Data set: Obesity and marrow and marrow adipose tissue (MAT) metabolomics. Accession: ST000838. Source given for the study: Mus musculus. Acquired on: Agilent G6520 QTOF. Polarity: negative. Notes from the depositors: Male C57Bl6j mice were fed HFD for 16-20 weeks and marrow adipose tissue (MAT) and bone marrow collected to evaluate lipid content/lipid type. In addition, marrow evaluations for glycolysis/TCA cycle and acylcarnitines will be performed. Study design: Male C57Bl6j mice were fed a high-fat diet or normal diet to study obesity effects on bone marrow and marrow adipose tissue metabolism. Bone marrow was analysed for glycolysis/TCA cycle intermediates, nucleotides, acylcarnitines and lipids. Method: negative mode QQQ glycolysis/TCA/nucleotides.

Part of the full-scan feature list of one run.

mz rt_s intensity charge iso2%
534.811 1846 4.5e2 - -
272.887 1847 6.0e2 - -
430.972 1847 5.0e2 - -
177.043 1848 3.9e2 - -
290.906 1849 7.2e2 - -
325.182 1849 5.8e2 - -
513.295 1849 4.9e2 - -
415.180 1849 4.2e2 - -
352.856 1850 6.7e2 - -
472.251 1850 5.4e2 - -
293.178 1850 4.5e2 - -
261.060 1851 3.7e2 - -
176.043 1852 5.8e2 - -
306.072 1852 4.9e2 - -
136.891 1853 5.3e2 - -
136.936 1853 4.7e2 - -
259.923 1854 4.7e2 - -
367.889 1854 4.2e2 - -
311.906 1855 8.6e2 - -
330.976 1855 4.5e2 - -
119.032 1855 4.1e2 - -
209.936 1856 7.1e2 - -
257.929 1857 4.8e2 - -
348.879 1857 4.2e2 - -
380.978 1858 6.8e2 - -
486.250 1858 4.8e2 - -
326.022 1858 4.2e2 - -
293.890 1859 7.0e2 - -
345.090 1859 6.6e2 - -
164.836 1859 6.6e2 - -
274.053 1860 6.8e2 - -
501.269 1860 5.7e2 - -
280.985 1860 4.0e2 - -
530.315 1860 3.8e2 - -
194.906 1861 8.1e2 - -
261.057 1861 6.8e2 - -
309.103 1862 4.6e2 - -
249.115 1863 6.2e2 - -
325.187 1863 5.6e2 - -
171.138 1865 6.3e2 - -
337.900 1865 5.8e2 - -
253.020 1865 3.8e2 - -
503.274 1866 7.8e2 - -
270.901 1866 7.5e2 - -
290.905 1866 6.6e2 - -
515.280 1866 5.7e2 - -
444.243 1866 4.1e2 - -
325.181 1867 5.3e2 - -
529.295 1867 5.2e2 - -
173.958 1868 6.4e2 - -
253.220 1868 5.5e2 - -
462.267 1869 3.9e2 - -
119.030 1871 4.6e2 - -
397.865 1871 4.1e2 - -
327.019 1872 8.5e2 - -
515.277 1872 4.5e2 - -
517.277 1873 4.3e2 - -
339.035 1875 8.8e2 - -
194.909 1875 7.9e2 - -
311.170 1875 7.8e2 - -
517.287 1875 5.0e2 - -
289.912 1876 7.2e2 - -
130.994 1876 4.9e2 - -
230.989 1876 4.0e2 - -
356.993 1876 3.7e2 - -
198.954 1877 5.5e2 - -
241.216 1877 4.3e2 - -
272.884 1878 7.2e2 - -
470.254 1878 6.2e2 - -
529.294 1878 5.6e2 - -
119.034 1878 4.7e2 - -
195.811 1879 8.9e2 - -
503.278 1881 7.5e2 - -
180.992 1881 4.7e2 - -
209.936 1882 7.8e2 - -
176.046 1882 7.0e2 - -
174.956 1883 8.6e2 - -
248.045 1883 7.2e2 - -
325.185 1883 5.9e2 - -
474.847 1883 4.0e2 - -
294.889 1884 8.1e2 - -
257.928 1884 5.8e2 - -
501.264 1884 5.7e2 - -
309.105 1884 4.4e2 - -
505.281 1884 4.3e2 - -
290.906 1885 6.5e2 - -
208.074 1886 4.6e2 - -
488.282 1887 7.2e2 - -
168.989 1887 7.0e2 - -
348.875 1888 5.2e2 - -
529.289 1889 5.3e2 - -
380.972 1889 4.4e2 - -
257.931 1890 7.4e2 - -
265.150 1890 5.6e2 - -
442.870 1890 4.6e2 - -
180.989 1890 3.9e2 - -
352.859 1891 6.4e2 - -
513.290 1892 4.0e2 - -
501.268 1894 6.4e2 - -
412.824 1894 4.6e2 - -
345.090 1895 6.4e2 - -
486.254 1895 5.5e2 - -
208.070 1895 4.3e2 - -
253.017 1896 4.5e2 - -
421.223 1897 5.8e2 - -
463.263 1897 4.8e2 - -
472.251 1897 3.9e2 - -
462.266 1898 4.0e2 - -
314.908 1899 5.4e2 - -
530.308 1899 3.9e2 - -
280.982 1900 4.1e2 - -
293.890 1901 6.4e2 - -
352.862 1902 6.3e2 - -
199.805 1902 5.8e2 - -
253.023 1902 4.4e2 - -
248.043 1903 5.0e2 - -
513.293 1903 4.2e2 - -
270.902 1904 4.5e2 - -
197.807 1905 8.7e2 - -
339.038 1905 5.8e2 - -
282.252 1905 5.2e2 - -
259.922 1905 4.4e2 - -
294.887 1905 4.3e2 - -
326.023 1905 3.9e2 - -
365.891 1906 8.5e2 - -
330.919 1906 6.5e2 - -
444.242 1906 5.9e2 - -
332.915 1906 3.9e2 - -
515.286 1907 6.9e2 - -
261.060 1907 4.7e2 - -
272.886 1908 6.0e2 - -
198.955 1908 5.5e2 - -
380.977 1909 5.6e2 - -
230.987 1909 4.6e2 - -
119.032 1910 6.0e2 - -
253.217 1910 5.9e2 - -
116.072 1911 5.4e2 - -
294.892 1912 7.6e2 - -
489.277 1912 7.3e2 - -
503.277 1912 6.6e2 - -
402.995 1912 5.4e2 - -
348.872 1913 5.1e2 - -
209.070 1913 3.7e2 - -
352.858 1914 6.6e2 - -
164.837 1914 6.1e2 - -
253.215 1915 4.6e2 - -
136.935 1916 3.8e2 - -
257.931 1917 5.2e2 - -
261.057 1917 4.9e2 - -
274.051 1917 4.3e2 - -
348.877 1918 5.0e2 - -
227.200 1919 7.0e2 - -
313.907 1919 5.1e2 - -
248.041 1919 4.9e2 - -
171.139 1920 5.7e2 - -
513.293 1920 3.8e2 - -
272.883 1922 7.9e2 - -
330.978 1922 6.5e2 - -
136.891 1922 6.0e2 - -
326.018 1922 4.0e2 - -
253.219 1923 5.0e2 - -
248.046 1923 4.8e2 - -
180.992 1923 3.9e2 - -
314.904 1924 8.5e2 - -
174.953 1924 5.2e2 - -
442.867 1924 4.8e2 - -
488.284 1926 6.1e2 - -
402.998 1927 6.1e2 - -
241.218 1928 4.8e2 - -
274.049 1929 4.2e2 - -
136.891 1930 4.9e2 - -
489.278 1931 8.0e2 - -
462.270 1932 4.1e2 - -
503.282 1933 5.1e2 - -
371.867 1933 3.8e2 - -
209.934 1934 7.0e2 - -
327.017 1934 6.1e2 - -
174.955 1935 7.5e2 - -
130.992 1936 5.2e2 - -
335.902 1937 5.2e2 - -
327.016 1938 7.5e2 - -
249.110 1939 7.6e2 - -
365.889 1939 7.3e2 - -
272.883 1939 7.3e2 - -
352.854 1939 6.5e2 - -
330.921 1939 5.3e2 - -
345.088 1940 7.1e2 - -
513.295 1940 5.0e2 - -
316.063 1940 4.2e2 - -
136.891 1941 5.5e2 - -
274.052 1941 5.1e2 - -
265.147 1941 5.0e2 - -
470.256 1943 6.1e2 - -
325.184 1943 6.0e2 - -
367.886 1943 3.9e2 - -
472.247 1944 5.7e2 - -
329.093 1944 5.2e2 - -
199.806 1945 8.6e2 - -
164.836 1945 6.8e2 - -
314.906 1945 6.3e2 - -
